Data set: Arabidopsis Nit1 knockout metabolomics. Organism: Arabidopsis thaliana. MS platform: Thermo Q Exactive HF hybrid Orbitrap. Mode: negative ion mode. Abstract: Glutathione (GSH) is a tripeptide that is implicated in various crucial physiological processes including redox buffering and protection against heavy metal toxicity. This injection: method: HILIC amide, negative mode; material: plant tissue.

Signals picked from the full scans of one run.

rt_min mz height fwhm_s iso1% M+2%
1.89 61.987 4.1e6 2 - -
1.89 197.807 8.7e5 16 - -
1.89 160.841 5.2e5 14 - -
1.89 255.822 3.9e5 14 - -
1.90 121.028 1.0e6 6 8 -
1.90 551.178 5.1e5 7 28 8
1.90 166.050 3.8e5 12 10 -
1.91 110.975 2.4e6 4 - -
1.91 116.927 4.4e5 7 - -
1.92 183.006 2.9e6 3 5 34
1.93 147.029 3.7e6 4 6 -
1.93 193.035 3.6e6 7 8 1
1.93 309.119 3.4e6 4 13 2
1.93 299.090 1.0e6 3 11 28
1.93 591.173 3.5e5 4 36 9
1.93 219.087 3.1e5 5 - -
1.93 345.047 2.9e5 8 - -
1.93 121.028 9.0e5 8 - -
1.94 187.860 7.8e5 3 - -
1.94 189.857 4.6e5 3 - -
1.95 415.198 4.0e5 4 21 -
1.96 214.880 1.9e6 5 4 29
1.96 326.109 1.4e6 4 12 -
1.96 168.886 2.6e5 4 - -
1.97 63.991 7.8e5 2 - -
1.97 294.047 6.6e5 6 9 -
1.97 221.874 4.7e5 7 - -
1.97 248.922 4.1e5 13 - -
1.98 210.025 1.8e6 8 7 -
1.98 236.005 9.3e5 14 7 -
1.98 134.894 4.2e5 8 - -
1.98 204.052 3.7e5 5 - -
1.98 223.872 3.4e5 6 - -
1.98 338.037 2.7e5 5 - -
1.99 100.932 1.1e6 17 - -
1.99 91.002 1.6e6 6 - -
2.00 364.115 1.9e6 4 17 -
2.00 161.913 1.5e6 3 - -
2.00 132.867 1.2e6 9 - -
2.00 301.120 9.4e5 4 - -
2.00 460.074 6.2e5 5 21 -
2.00 324.057 3.5e5 6 - -
2.00 444.079 3.1e5 5 - -
2.00 279.051 2.7e5 6 - -
2.02 103.919 2.6e5 4 - -
2.03 852.259 1.3e6 7 44 -
2.04 145.050 9.2e5 3 - -
2.05 63.991 3.2e6 5 - -
2.05 161.913 2.2e6 3 - -
2.06 463.146 2.8e6 5 19 3
2.06 61.984 1.7e6 8 - -
2.06 360.094 8.2e5 5 - -
2.09 432.188 3.4e6 4 20 -
2.09 91.002 1.4e6 2 - -
2.09 151.006 6.5e5 4 - -
2.09 362.073 5.0e5 4 - -
2.10 155.873 4.0e5 12 - -
2.13 430.172 1.0e6 5 - -
2.13 265.912 9.5e5 3 - -
2.13 282.902 5.5e5 2 - -
2.13 306.010 4.4e5 2 - -
2.13 369.094 3.2e5 2 - -
2.13 239.092 3.1e5 3 - -
2.13 159.918 2.8e5 2 - -
2.13 61.395 6.7e5 6 - -
2.15 415.100 1.6e6 5 20 -
2.15 242.899 3.9e5 3 - -
2.17 87.007 1.2e6 5 - -
2.17 61.396 7.0e5 5 - -
2.18 134.894 2.7e5 13 - -
2.19 161.913 3.6e6 9 - -
2.19 147.029 2.8e6 10 - -
2.19 431.192 1.7e6 5 - -
2.19 112.045 7.3e5 5 - -
2.19 329.088 5.1e5 4 - -
2.19 446.131 4.7e5 8 - -
2.19 112.048 4.4e5 4 - -
2.19 298.054 3.1e5 4 - -
2.19 209.068 3.1e5 2 - -
2.21 383.073 4.7e5 5 - -
2.21 451.191 4.5e5 3 - -
2.21 497.170 3.9e5 3 - -
2.21 189.040 3.1e5 4 - -
2.22 159.886 3.1e6 8 - -
2.22 110.975 1.1e6 4 - -
2.22 342.088 4.8e5 4 - -
2.22 741.472 4.5e5 4 - -
2.23 61.398 8.9e5 4 - -
2.23 89.023 5.0e5 4 - -
2.24 237.036 4.1e6 8 - -
2.24 87.007 3.6e6 4 - -
2.24 84.008 2.8e6 2 - -
2.24 188.903 2.5e6 4 - -
2.24 359.078 1.9e6 4 - -
2.24 250.892 1.8e6 6 - -
2.24 161.884 1.8e6 5 - -
2.24 61.580 7.9e5 5 - -
2.24 62.397 7.6e5 5 - -
2.24 200.020 6.3e5 9 - -
2.24 303.887 6.1e5 4 - -
2.24 99.007 5.5e5 3 - -
2.24 587.246 3.6e5 2 - -
2.26 163.881 4.1e5 6 - -
2.29 87.007 3.6e6 3 - -
2.29 420.152 3.1e6 2 19 -
2.29 265.912 1.1e6 8 - -
2.29 326.109 8.8e5 5 - -
2.29 173.008 7.0e5 2 - -
2.29 103.919 6.4e5 10 - -
2.29 126.019 4.5e5 4 - -
2.29 318.083 3.4e5 3 - -
2.29 238.040 3.3e5 7 - -
2.29 446.167 1.5e6 4 - -
2.29 410.167 6.3e5 4 - -
2.30 62.584 5.0e5 4 - -
2.31 444.079 4.2e5 4 - -
2.31 381.083 3.5e5 8 - -
2.33 743.487 3.6e5 11 - -
2.35 62.583 8.9e5 5 - -
2.35 61.400 8.8e5 3 - -
2.36 396.105 2.4e6 6 19 -
2.38 61.983 2.3e6 4 - -
2.39 286.897 8.1e5 10 - -
2.39 61.725 5.2e5 5 - -
2.39 448.110 2.1e6 13 22 -
2.39 304.079 1.7e6 5 - -
2.39 293.167 6.7e5 3 - -
2.39 62.250 5.6e5 7 - -
2.40 200.020 9.9e5 7 - -
2.40 162.913 6.6e5 3 - -
2.40 412.083 5.2e5 2 - -
2.40 406.099 4.0e5 5 - -
2.40 173.925 2.5e5 4 - -
2.41 103.919 8.5e5 2 - -
2.41 424.137 6.4e5 4 - -
2.41 62.384 4.1e5 2 - -
2.42 446.167 9.3e5 8 - -
2.42 115.920 7.8e5 3 - -
2.46 61.397 9.2e5 6 - -
2.47 269.907 2.8e6 7 - -
2.47 263.016 2.5e6 20 - -
2.47 432.188 1.4e6 2 - -
2.47 308.009 1.1e6 7 - -
2.47 182.045 1.1e6 4 - -
2.47 429.064 1.0e6 2 - -
2.47 62.584 9.3e5 3 - -
2.47 162.913 8.4e5 3 - -
2.47 303.887 7.0e5 2 - -
2.47 254.015 5.2e5 3 - -
2.48 175.024 1.9e6 4 - -
2.48 116.927 8.0e5 6 - -
2.51 236.005 5.8e5 10 - -
2.51 359.078 5.1e5 5 - -
2.54 415.100 2.9e5 5 - -
2.55 346.078 2.0e6 5 - -
2.55 304.079 1.1e6 5 - -
2.56 61.395 1.7e6 6 - -
2.56 62.587 1.6e6 4 - -
2.57 361.089 2.9e5 4 - -
2.58 426.072 7.7e5 4 - -
2.58 164.937 4.6e5 6 - -
2.58 382.090 2.8e5 6 - -
2.61 212.075 1.6e6 16 - -
2.61 242.899 5.1e5 3 - -
2.62 195.052 3.0e6 5 - -
2.62 432.188 1.8e6 4 34 -
2.62 336.058 1.3e6 2 - -
2.62 159.886 1.1e6 7 - -
2.62 420.152 9.4e5 3 - -
2.63 62.398 1.1e6 3 - -
2.63 61.580 1.1e6 3 - -
2.63 303.887 8.9e5 4 - -
2.64 60.474 3.3e5 39 - -
2.65 100.932 6.9e5 3 - -
2.67 193.910 3.3e5 26 - -
2.69 242.899 5.9e5 4 - -
2.70 247.892 5.4e5 4 - -
2.70 61.590 2.8e5 5 - -
2.71 446.167 1.1e6 5 - -
2.71 396.105 8.8e5 2 - -
2.74 420.152 5.5e5 4 - -
2.75 197.906 6.8e5 3 - -
2.76 100.932 6.9e5 7 - -
2.77 362.073 2.5e6 7 - -
2.77 240.902 2.2e6 8 - -
2.77 324.057 2.0e6 10 - -
2.77 239.904 1.8e6 63 - -
2.77 213.916 1.7e6 4 - -
2.77 265.912 1.2e6 7 - -
2.77 61.590 3.3e5 3 - -
2.77 164.937 3.1e5 7 - -
2.78 116.927 6.3e5 2 - -
2.79 449.186 2.7e5 6 - -
2.82 336.057 1.2e6 3 - -
2.83 241.911 3.5e6 3 - -
2.83 269.907 1.8e6 3 - -
2.83 200.020 8.4e5 3 - -
2.83 282.902 7.3e5 3 - -
2.83 62.399 3.6e5 3 - -
2.84 352.053 1.1e6 6 - -
